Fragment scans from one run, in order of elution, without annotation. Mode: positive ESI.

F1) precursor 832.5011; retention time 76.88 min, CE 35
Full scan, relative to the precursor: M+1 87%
397.1617|5; 471.1380|3; 489.1304|6; 551.4716|4; 573.3765|5; 630.4426|2; 706.9678|2; 743.9421|5; 815.3068|100; 820.9042|2

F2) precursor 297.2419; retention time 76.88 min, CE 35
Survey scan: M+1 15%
183.0752|3; 196.9958|4; 207.1324|2; 211.1065|2; 213.2487|3; 239.1424|8; 251.0718|6; 255.2997|3; 261.2197|4; 279.2148|100

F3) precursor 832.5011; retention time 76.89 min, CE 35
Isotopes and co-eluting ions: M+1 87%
309.1978|5; 441.5045|5; 490.8336|4; 621.1115|3; 771.4051|4; 790.6234|6; 799.9247|4; 815.3041|100; 816.3477|58; 824.4788|6

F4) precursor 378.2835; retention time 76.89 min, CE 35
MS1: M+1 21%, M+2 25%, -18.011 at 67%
121.1382|18; 130.8875|19; 216.0326|45; 272.8364|17; 332.9479|18; 343.2004|41; 346.9738|17; 360.2734|100; 360.9620|37; 361.8992|17

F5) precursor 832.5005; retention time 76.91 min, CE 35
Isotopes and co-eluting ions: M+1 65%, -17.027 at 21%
269.0908|5; 295.2939|4; 313.2065|8; 353.2114|4; 529.3639|4; 539.2853|4; 579.2188|4; 728.5601|5; 815.1727|100; 816.3812|49

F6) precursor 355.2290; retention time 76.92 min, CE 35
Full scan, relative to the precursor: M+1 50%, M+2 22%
156.9566|3; 183.1642|2; 225.0414|1; 261.3291|3; 271.1273|2; 313.7866|52; 319.2892|2; 331.1438|2; 331.9008|5; 337.1826|100

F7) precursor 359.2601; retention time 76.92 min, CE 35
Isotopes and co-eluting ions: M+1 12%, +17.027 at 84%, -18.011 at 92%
175.0600|19; 193.0684|37; 247.8484|14; 265.2849|18; 289.2166|22; 293.3155|14; 311.0142|28; 342.1747|90; 343.0276|100; 351.1754|32

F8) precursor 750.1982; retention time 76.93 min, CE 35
371.7846|23; 557.1968|55; 580.2859|51; 652.3544|81; 694.8788|20; 696.0355|27; 715.5867|27; 724.8417|23; 731.5873|100; 747.4423|31

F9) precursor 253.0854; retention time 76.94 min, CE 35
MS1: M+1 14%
103.0093|13; 128.9458|24; 150.9590|99; 161.1852|10; 169.0082|18; 171.0302|9; 217.0962|10; 224.9909|32; 235.1455|100; 238.1436|24

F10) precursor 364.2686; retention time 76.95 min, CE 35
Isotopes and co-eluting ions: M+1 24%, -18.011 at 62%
111.0673|6; 141.1051|8; 145.0207|6; 193.0999|6; 209.0577|8; 235.0344|18; 328.3601|18; 329.0579|16; 346.1198|100; 347.1685|10

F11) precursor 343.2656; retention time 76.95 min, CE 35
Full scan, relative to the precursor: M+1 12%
307.2662|2; 325.2681|100

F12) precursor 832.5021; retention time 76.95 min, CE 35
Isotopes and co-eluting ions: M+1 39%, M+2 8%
269.1240|4; 294.9629|6; 395.1104|6; 444.9240|7; 595.5140|5; 709.2990|6; 761.4369|4; 771.5040|9; 815.2265|100; 816.4186|66

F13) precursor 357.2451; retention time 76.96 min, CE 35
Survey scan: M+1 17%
235.2585|2; 245.2972|4; 263.2123|8; 311.0828|2; 312.3253|2; 315.3322|3; 316.0224|8; 321.3889|4; 326.2698|2; 339.2778|100

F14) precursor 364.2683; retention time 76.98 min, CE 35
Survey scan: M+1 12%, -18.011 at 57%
121.1592|12; 135.1234|15; 195.0907|12; 209.1083|10; 241.0792|15; 292.0172|12; 320.3527|11; 329.1855|26; 346.0852|100; 347.0573|39

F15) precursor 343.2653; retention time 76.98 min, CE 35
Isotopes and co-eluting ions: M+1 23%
247.1896|1; 294.2188|1; 307.1779|4; 325.2592|100

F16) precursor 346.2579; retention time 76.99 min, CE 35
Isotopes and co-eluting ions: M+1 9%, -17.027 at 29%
182.9885|26; 191.0298|29; 235.0620|23; 237.2951|24; 269.2517|27; 293.1861|67; 311.0434|55; 327.3027|24; 328.2091|91; 329.0920|100

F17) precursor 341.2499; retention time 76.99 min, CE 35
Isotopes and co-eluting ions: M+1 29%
108.9020|2; 120.9515|2; 142.9636|2; 245.0508|2; 247.2670|5; 277.1895|2; 295.3231|3; 299.3217|3; 305.3647|4; 323.3010|100

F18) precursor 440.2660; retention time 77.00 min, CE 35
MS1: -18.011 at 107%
201.0578|17; 214.0243|21; 217.1891|19; 316.7405|40; 346.0275|18; 350.2789|22; 353.3606|21; 404.7411|17; 416.8293|38; 422.4068|100

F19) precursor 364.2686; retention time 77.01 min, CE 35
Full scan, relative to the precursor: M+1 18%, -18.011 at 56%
125.0214|7; 134.9090|7; 142.9012|7; 153.0042|7; 158.8776|7; 229.1249|5; 322.1130|7; 329.1719|6; 341.7936|7; 346.2484|100

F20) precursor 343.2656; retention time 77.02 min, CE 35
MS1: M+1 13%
293.8844|1; 307.1557|3; 325.2791|100

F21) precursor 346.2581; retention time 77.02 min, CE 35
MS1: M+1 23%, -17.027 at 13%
211.1901|36; 219.0334|15; 235.2483|18; 239.0206|15; 253.1212|40; 275.2682|38; 293.2234|36; 311.2594|18; 328.2716|100; 329.0975|53

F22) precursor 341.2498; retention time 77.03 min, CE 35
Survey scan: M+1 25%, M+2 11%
120.9847|2; 141.0628|1; 163.1463|2; 183.0647|1; 191.2427|2; 197.2490|1; 245.1689|2; 283.1283|1; 305.1677|1; 323.3367|100

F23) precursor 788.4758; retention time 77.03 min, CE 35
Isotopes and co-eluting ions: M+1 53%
265.1730|7; 313.2972|6; 341.0212|4; 489.3241|4; 552.3874|4; 667.1407|5; 683.1944|5; 727.4272|4; 747.7524|8; 771.2969|100

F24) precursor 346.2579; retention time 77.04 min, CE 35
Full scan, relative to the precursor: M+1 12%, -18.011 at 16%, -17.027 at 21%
167.0155|14; 168.8237|21; 180.8410|15; 207.1358|16; 219.0622|13; 223.2342|12; 275.0978|35; 293.3616|44; 328.1686|100; 329.0116|64

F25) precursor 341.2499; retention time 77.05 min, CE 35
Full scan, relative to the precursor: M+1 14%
157.0471|2; 159.1382|2; 160.8983|2; 247.2039|4; 253.2707|1; 259.1385|2; 305.2362|4; 317.8906|1; 323.3304|100; 324.2717|2

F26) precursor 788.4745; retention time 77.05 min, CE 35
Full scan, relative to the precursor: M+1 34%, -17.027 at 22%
313.1942|3; 353.1560|4; 356.8309|7; 639.4424|3; 667.1475|5; 683.4642|3; 727.3943|7; 738.7286|3; 753.1483|6; 771.1867|100

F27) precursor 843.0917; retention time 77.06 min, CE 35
572.5701|46; 601.5571|52; 779.2139|15; 807.5687|75; 815.5652|100; 823.6124|58; 824.5110|29

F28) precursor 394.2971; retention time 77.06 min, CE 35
167.0333|17; 298.3553|18; 318.3798|28; 325.0447|100; 341.2697|13; 345.1300|27; 356.2498|20; 375.9930|68; 377.1591|43; 379.6901|41

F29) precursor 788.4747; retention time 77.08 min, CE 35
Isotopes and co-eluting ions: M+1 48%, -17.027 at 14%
264.8747|5; 278.6917|3; 309.1820|3; 401.2532|9; 489.3163|3; 529.1723|4; 621.1502|3; 667.3141|4; 727.0800|10; 771.2877|100

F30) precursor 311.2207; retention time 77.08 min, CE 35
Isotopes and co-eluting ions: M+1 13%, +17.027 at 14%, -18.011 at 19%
197.1279|2; 211.0016|3; 223.1436|3; 225.2361|3; 235.0767|2; 239.0989|2; 253.2352|7; 265.1118|2; 275.2226|10; 293.1963|100

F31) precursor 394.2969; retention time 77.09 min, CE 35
171.2176|30; 323.1922|52; 327.2437|44; 341.2574|39; 345.0822|85; 348.1757|100; 358.9796|41; 363.0313|34; 379.8915|55; 389.6973|40

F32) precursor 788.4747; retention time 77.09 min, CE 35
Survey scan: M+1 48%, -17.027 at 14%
269.2091|9; 312.9362|5; 429.0161|5; 475.2147|4; 489.1002|8; 579.2515|4; 668.4766|10; 761.7908|8; 771.4045|100; 772.3869|96

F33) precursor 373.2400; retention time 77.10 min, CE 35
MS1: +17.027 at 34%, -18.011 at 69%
183.0452|7; 197.0904|8; 229.1826|11; 257.0466|5; 279.3042|26; 281.1608|23; 303.3531|9; 313.1174|6; 337.1540|18; 355.3292|100

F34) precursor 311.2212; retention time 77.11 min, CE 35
195.1115|3; 209.1099|2; 211.1028|2; 225.1425|3; 233.1624|2; 253.1696|5; 267.1963|3; 275.2480|17; 282.9036|2; 293.2774|100

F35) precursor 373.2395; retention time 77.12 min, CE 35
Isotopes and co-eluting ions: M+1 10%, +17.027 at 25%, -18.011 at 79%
117.0765|7; 197.1205|10; 257.0693|8; 261.2489|12; 279.3489|39; 281.1441|8; 327.1638|24; 329.2471|7; 337.2322|24; 355.1923|100

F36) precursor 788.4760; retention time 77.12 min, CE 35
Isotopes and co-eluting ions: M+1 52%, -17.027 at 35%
269.2426|8; 401.1302|7; 440.9824|6; 489.4668|5; 533.3282|8; 573.3768|6; 726.3904|4; 771.2829|100; 772.1954|81; 772.8541|4

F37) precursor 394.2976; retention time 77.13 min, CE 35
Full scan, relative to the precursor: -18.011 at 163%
118.8801|12; 210.1722|13; 271.3109|22; 315.8864|13; 323.3757|15; 341.2352|28; 345.0623|21; 357.7627|19; 376.2907|100; 377.2030|55

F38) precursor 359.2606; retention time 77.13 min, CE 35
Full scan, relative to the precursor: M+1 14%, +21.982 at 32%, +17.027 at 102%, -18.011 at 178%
193.2467|7; 209.0518|11; 211.2502|13; 238.8351|8; 275.1105|21; 310.9979|16; 325.1209|10; 341.1258|9; 342.2710|100; 343.2141|21

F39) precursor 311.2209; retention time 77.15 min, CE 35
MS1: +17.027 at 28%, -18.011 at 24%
167.1005|2; 168.8758|3; 197.1833|6; 209.1297|2; 211.0674|2; 225.1389|8; 252.9887|4; 269.8893|2; 275.1964|18; 293.2195|100

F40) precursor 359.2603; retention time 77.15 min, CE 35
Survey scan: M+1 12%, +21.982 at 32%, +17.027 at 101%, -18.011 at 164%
200.9781|1; 233.2565|2; 247.1752|3; 251.2750|16; 312.8235|2; 313.8965|2; 315.1528|3; 323.1272|2; 324.2187|1; 341.2224|100

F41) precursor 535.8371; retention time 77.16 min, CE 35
352.8455|35; 370.8345|82; 479.1552|52; 486.1248|67; 489.1484|43; 491.6591|43; 517.2962|44; 518.0184|100; 523.1049|59; 527.5867|99

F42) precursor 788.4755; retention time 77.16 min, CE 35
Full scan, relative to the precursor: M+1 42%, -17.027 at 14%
269.2125|3; 313.7010|5; 489.2256|3; 533.5615|3; 534.3125|3; 622.3511|4; 640.5394|4; 766.4175|5; 771.2714|68; 772.3061|100

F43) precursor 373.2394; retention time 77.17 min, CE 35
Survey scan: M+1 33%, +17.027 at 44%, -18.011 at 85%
229.0869|11; 239.1941|14; 242.8779|10; 265.2081|10; 267.2043|10; 279.2222|59; 281.1937|15; 337.2482|23; 355.1895|100; 363.7227|7

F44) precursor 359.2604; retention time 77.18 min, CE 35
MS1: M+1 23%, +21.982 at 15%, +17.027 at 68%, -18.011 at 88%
130.9730|2; 133.9011|1; 163.0256|1; 172.9489|2; 265.2922|4; 273.2638|3; 281.9368|3; 301.2689|4; 313.1898|6; 341.3195|100

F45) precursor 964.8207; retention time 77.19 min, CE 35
332.1494|26; 519.7031|16; 618.4186|72; 694.6163|77; 771.2632|98; 900.6770|100; 928.1274|43

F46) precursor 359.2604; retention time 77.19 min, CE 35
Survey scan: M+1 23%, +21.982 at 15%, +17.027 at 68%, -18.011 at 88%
175.2036|33; 191.1915|23; 225.0458|48; 275.3066|30; 280.9019|38; 304.2581|34; 307.2210|49; 325.0866|92; 329.0386|28; 341.9456|100

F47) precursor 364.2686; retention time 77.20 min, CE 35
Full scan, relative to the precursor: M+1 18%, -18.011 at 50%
221.1811|10; 223.1774|11; 251.9453|12; 281.2544|13; 291.3217|9; 302.1408|13; 319.1659|9; 323.3967|26; 329.3178|18; 347.1296|100

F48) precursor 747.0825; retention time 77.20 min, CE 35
457.0675|21; 503.3354|28; 534.9323|36; 594.2625|25; 611.5975|30; 706.0381|53; 710.8366|51; 728.6539|25; 729.3622|100; 736.2147|24

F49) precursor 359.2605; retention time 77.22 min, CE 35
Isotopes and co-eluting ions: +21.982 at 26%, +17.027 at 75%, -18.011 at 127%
187.1540|1; 247.2784|8; 257.1490|1; 265.2188|6; 273.2694|2; 291.2594|1; 310.2172|2; 323.2946|4; 341.2465|100

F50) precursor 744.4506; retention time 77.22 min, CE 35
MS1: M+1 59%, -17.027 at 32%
269.0981|7; 309.1808|3; 343.2842|4; 367.1055|4; 401.2011|6; 533.4809|4; 612.8303|7; 623.2911|5; 709.2433|5; 727.2416|100

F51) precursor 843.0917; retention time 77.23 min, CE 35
360.0592|25; 523.3741|53; 726.2429|30; 740.7099|100; 822.3872|94; 825.2797|62

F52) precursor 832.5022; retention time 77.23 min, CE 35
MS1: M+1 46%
327.1659|41; 355.3578|10; 446.9051|45; 621.3613|8; 727.5709|10; 795.9749|45; 815.4118|100

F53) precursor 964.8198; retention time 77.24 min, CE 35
640.0910|34; 663.9742|31; 667.1550|31; 692.0943|18; 768.2923|23; 823.6531|8; 854.6331|30; 918.3463|9; 934.5969|9; 958.4355|100

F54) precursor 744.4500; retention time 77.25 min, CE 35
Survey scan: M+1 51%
309.1684|9; 312.9729|6; 615.4031|6; 639.2559|17; 650.0479|5; 683.3862|5; 689.6760|7; 723.0231|8; 726.7674|26; 727.4358|100

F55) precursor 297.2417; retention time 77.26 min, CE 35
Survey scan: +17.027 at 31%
155.0406|3; 168.9953|3; 183.0272|3; 197.1305|4; 221.2200|4; 237.2521|5; 239.0557|9; 251.0531|6; 261.2293|6; 279.1648|100

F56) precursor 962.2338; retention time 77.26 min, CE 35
485.1919|76; 509.5295|74; 599.3134|67; 677.5360|23; 841.8098|23; 911.9251|65; 927.0126|100

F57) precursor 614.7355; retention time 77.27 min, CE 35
267.1573|20; 278.8654|18; 459.3221|33; 513.0856|21; 541.8904|34; 578.7760|29; 579.4448|24; 596.5581|100; 602.0859|22; 604.9005|25

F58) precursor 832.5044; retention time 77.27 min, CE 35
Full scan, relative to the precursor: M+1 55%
254.9643|8; 397.2097|11; 564.4808|6; 623.6035|13; 682.3777|10; 771.4516|7; 778.2175|13; 814.0211|13; 815.1777|100; 815.8830|6

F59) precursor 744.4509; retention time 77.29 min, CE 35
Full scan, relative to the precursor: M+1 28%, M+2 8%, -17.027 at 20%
251.2697|3; 309.0256|3; 312.9783|5; 444.9083|2; 488.8335|4; 533.5303|2; 623.4277|4; 639.0669|4; 683.3452|3; 727.3201|100

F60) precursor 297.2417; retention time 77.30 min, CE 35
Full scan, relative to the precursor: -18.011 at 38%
138.9091|2; 153.1313|3; 169.1076|3; 197.0838|6; 225.1472|2; 239.2775|8; 243.2697|4; 251.1669|4; 261.2757|4; 279.1637|100

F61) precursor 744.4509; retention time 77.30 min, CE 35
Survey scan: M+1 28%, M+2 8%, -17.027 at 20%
267.0527|6; 313.3126|16; 359.3509|5; 395.3636|5; 404.2346|8; 445.4899|8; 571.1118|6; 665.0706|5; 727.4559|90; 728.2393|100

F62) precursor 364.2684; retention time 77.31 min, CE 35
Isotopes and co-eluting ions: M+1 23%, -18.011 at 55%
121.1140|12; 124.1167|14; 170.1249|12; 189.1082|22; 223.2094|17; 238.8889|28; 249.2867|37; 251.0533|38; 305.2823|19; 347.2128|100

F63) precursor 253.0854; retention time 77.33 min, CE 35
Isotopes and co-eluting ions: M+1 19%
110.9676|8; 132.8423|10; 151.0465|100; 151.9290|7; 155.0451|8; 195.2232|19; 217.1295|17; 225.1644|17; 235.1122|94; 238.1015|26

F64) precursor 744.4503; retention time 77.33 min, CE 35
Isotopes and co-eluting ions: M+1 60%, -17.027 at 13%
298.2833|7; 343.0912|10; 353.0922|6; 517.3894|7; 521.2847|8; 536.4494|9; 645.2690|6; 710.0624|6; 727.4856|41; 728.3456|100

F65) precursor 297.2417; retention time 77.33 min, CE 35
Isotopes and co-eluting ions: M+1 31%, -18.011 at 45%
197.0975|2; 210.9812|2; 221.0348|4; 225.0423|3; 237.2697|6; 239.1570|6; 251.2831|2; 261.1058|6; 276.1367|3; 279.2216|100

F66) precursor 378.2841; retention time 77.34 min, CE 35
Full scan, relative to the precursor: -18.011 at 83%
163.0149|8; 276.8997|7; 292.3437|9; 329.2892|9; 332.2794|7; 337.1347|9; 342.0499|10; 343.0700|16; 360.1920|100; 361.2257|44

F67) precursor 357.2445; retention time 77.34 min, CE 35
144.8530|2; 147.1083|1; 245.2126|10; 263.2630|16; 293.2745|2; 308.1279|3; 316.0871|7; 322.2748|2; 338.7157|27; 339.4073|100

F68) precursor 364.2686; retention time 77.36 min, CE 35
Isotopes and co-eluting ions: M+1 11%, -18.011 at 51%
137.1280|10; 141.1827|21; 185.1520|9; 201.2101|10; 237.2142|10; 259.1544|9; 313.2366|12; 329.0565|44; 346.1644|100; 347.2651|22

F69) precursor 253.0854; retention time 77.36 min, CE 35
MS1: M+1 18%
129.0055|7; 151.0232|100; 160.9208|7; 165.0848|9; 189.2053|7; 197.1683|9; 207.2188|26; 233.0371|7; 235.2425|49; 238.1567|28

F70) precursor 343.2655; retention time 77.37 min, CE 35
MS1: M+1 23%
307.2195|4; 325.2256|100

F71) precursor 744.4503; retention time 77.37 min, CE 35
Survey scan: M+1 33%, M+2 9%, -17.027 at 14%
269.3026|5; 279.3285|8; 441.9982|6; 585.1511|7; 623.5044|5; 683.0184|5; 684.3552|7; 699.0933|4; 727.3739|16; 728.2968|100

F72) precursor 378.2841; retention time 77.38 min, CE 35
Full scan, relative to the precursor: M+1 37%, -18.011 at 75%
193.1301|11; 288.8823|16; 329.1685|20; 336.8393|10; 342.1500|11; 343.1257|11; 360.2188|100; 361.1344|53; 369.4103|14; 370.0344|12

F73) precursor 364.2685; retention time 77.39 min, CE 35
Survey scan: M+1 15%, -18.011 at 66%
162.8387|18; 173.0511|11; 197.1379|9; 280.2138|9; 295.3639|14; 318.1034|12; 319.0062|8; 346.0575|100; 347.0381|15; 349.3724|23

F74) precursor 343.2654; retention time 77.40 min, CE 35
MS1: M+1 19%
307.2333|2; 325.2389|100

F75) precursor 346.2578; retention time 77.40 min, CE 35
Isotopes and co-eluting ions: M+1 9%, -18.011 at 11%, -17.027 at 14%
138.9749|20; 275.2038|40; 293.2999|59; 297.1916|16; 305.1959|19; 309.8067|19; 311.1082|30; 328.3849|100; 329.2141|24; 336.7793|18

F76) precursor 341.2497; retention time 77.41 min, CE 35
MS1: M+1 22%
107.0276|1; 121.0252|2; 135.1171|2; 149.0506|1; 175.0621|1; 227.0843|2; 231.1560|2; 247.2852|4; 285.3053|1; 323.2619|100

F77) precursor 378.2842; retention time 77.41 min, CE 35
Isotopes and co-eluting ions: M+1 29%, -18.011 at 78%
213.2381|16; 218.1306|11; 260.1253|22; 304.2357|17; 334.3912|13; 342.8806|46; 346.2084|19; 360.2749|72; 361.2016|100; 369.2569|51

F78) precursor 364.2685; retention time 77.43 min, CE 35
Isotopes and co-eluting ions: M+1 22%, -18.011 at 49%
107.0115|7; 137.0149|14; 141.1747|24; 149.1463|7; 185.0589|10; 211.1172|8; 221.1478|10; 333.0421|8; 346.2721|100; 347.2865|7

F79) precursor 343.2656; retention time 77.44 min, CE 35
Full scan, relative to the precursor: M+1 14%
307.1241|3; 325.2586|100

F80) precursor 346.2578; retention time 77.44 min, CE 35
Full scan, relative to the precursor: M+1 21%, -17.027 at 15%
210.8600|18; 217.1041|25; 253.1751|29; 275.3000|64; 293.2609|100; 297.0563|26; 310.2487|30; 311.1102|99; 328.2707|67; 328.9826|80

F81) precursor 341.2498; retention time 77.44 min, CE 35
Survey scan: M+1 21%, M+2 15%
134.9596|3; 147.0116|2; 148.9552|2; 161.0949|2; 165.1314|2; 187.1012|2; 204.8452|1; 247.2352|7; 305.2422|3; 323.2625|100

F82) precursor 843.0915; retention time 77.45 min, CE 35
372.8138|36; 568.1910|53; 622.2430|15; 632.5050|9; 640.6536|34; 711.5435|11; 735.3250|39; 788.2608|8; 803.9445|22; 824.2911|100

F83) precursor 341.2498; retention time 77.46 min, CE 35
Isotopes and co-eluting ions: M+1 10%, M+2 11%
160.9539|2; 169.1687|1; 187.0535|1; 197.1235|2; 217.1500|3; 247.0961|5; 299.0577|2; 305.3310|5; 323.3177|100; 325.1975|2

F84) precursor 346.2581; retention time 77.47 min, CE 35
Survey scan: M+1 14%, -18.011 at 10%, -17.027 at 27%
153.0879|38; 209.8716|37; 235.0013|59; 253.2891|66; 274.9721|31; 293.2747|76; 310.9522|100; 315.2105|31; 328.2455|97; 329.2471|70

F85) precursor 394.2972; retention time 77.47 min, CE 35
226.2724|16; 271.2568|10; 308.8854|11; 340.2188|11; 350.6696|16; 352.2846|9; 358.4121|13; 364.7094|25; 377.4039|100; 386.3784|16

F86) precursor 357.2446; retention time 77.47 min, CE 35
217.2613|4; 245.2613|4; 263.2544|15; 292.9620|2; 316.0986|5; 321.0665|4; 338.6559|15; 339.3679|100; 340.3969|3; 347.6892|3

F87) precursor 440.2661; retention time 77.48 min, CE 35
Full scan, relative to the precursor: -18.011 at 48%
169.1072|13; 177.0389|14; 283.0352|17; 307.7058|13; 339.2264|14; 362.6702|12; 395.9125|17; 399.4808|13; 419.0075|19; 422.2089|100

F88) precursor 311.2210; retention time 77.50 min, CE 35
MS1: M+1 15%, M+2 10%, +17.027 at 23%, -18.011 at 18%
155.1872|4; 211.1355|6; 225.0087|3; 237.1197|3; 239.1682|4; 253.1722|10; 260.0900|3; 270.1312|3; 275.2306|11; 293.2499|100

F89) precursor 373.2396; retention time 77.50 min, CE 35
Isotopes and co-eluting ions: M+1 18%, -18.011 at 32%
197.0102|5; 257.1095|6; 274.0659|8; 279.2084|33; 281.1373|17; 299.2234|9; 327.3393|7; 337.3808|11; 355.2827|100; 364.0796|8

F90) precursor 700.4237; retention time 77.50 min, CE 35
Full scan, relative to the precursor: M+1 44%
254.7502|3; 269.1693|11; 309.1563|8; 353.1400|3; 445.1330|3; 579.3297|5; 595.2923|4; 639.1595|9; 682.3176|7; 683.2387|100

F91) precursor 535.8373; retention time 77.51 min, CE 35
227.0761|26; 334.3898|78; 345.9048|48; 449.3940|37; 475.6656|44; 479.8549|20; 500.2040|27; 517.4308|100; 518.5316|46; 521.1025|28

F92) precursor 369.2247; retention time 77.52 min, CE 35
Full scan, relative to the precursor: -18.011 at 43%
193.0444|22; 211.0678|17; 249.2938|20; 267.2883|29; 281.1861|26; 295.2810|24; 297.1570|21; 323.1532|27; 327.2941|52; 351.2556|100

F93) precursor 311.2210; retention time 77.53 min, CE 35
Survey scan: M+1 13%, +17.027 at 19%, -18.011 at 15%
183.1711|3; 193.0436|3; 197.1374|4; 211.0903|4; 227.2275|2; 239.2047|5; 253.0802|10; 269.0947|2; 275.2546|16; 293.1474|100

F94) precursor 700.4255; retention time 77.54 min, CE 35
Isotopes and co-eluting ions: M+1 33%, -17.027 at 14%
264.8128|4; 297.0233|5; 309.0212|3; 397.4166|2; 579.2052|9; 595.2191|6; 639.3148|5; 665.2431|2; 682.1557|3; 683.3649|100

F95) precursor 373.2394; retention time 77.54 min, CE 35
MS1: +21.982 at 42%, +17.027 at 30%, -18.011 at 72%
144.9431|9; 232.0063|6; 269.1857|6; 279.2972|29; 281.2802|14; 285.0602|7; 313.0404|7; 337.2663|16; 353.4286|11; 355.1644|100

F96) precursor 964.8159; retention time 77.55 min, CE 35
584.2330|11; 723.7302|35; 731.1136|52; 778.6382|32; 803.1589|46; 875.7292|18; 907.2317|26; 909.8926|32; 942.6475|100; 947.1790|24

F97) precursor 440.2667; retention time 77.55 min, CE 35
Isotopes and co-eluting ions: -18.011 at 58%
201.0069|13; 277.3375|12; 295.2832|11; 347.1265|13; 372.3292|11; 386.3943|22; 395.3344|18; 404.4933|22; 422.0644|100; 423.0126|10

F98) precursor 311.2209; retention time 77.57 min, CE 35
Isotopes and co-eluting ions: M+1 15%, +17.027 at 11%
135.0480|3; 168.9932|7; 184.9566|2; 201.1145|4; 229.2464|4; 239.1598|4; 253.1462|11; 275.2718|21; 293.1914|100; 293.9867|5

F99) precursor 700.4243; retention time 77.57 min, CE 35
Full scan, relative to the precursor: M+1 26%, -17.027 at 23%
269.0086|2; 367.0486|3; 441.1207|2; 447.3734|2; 489.2452|7; 533.0252|2; 579.1946|3; 595.3590|2; 682.7016|4; 683.3448|100

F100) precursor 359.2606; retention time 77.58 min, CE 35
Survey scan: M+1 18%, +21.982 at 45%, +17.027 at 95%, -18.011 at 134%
121.0612|2; 247.2420|8; 251.2335|26; 265.2589|5; 291.3499|2; 312.9638|2; 315.7788|2; 323.3249|5; 337.8917|2; 341.2233|100

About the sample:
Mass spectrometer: LTQ-FT (Thermo Fisher Scientific)
Run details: blank injection
Study: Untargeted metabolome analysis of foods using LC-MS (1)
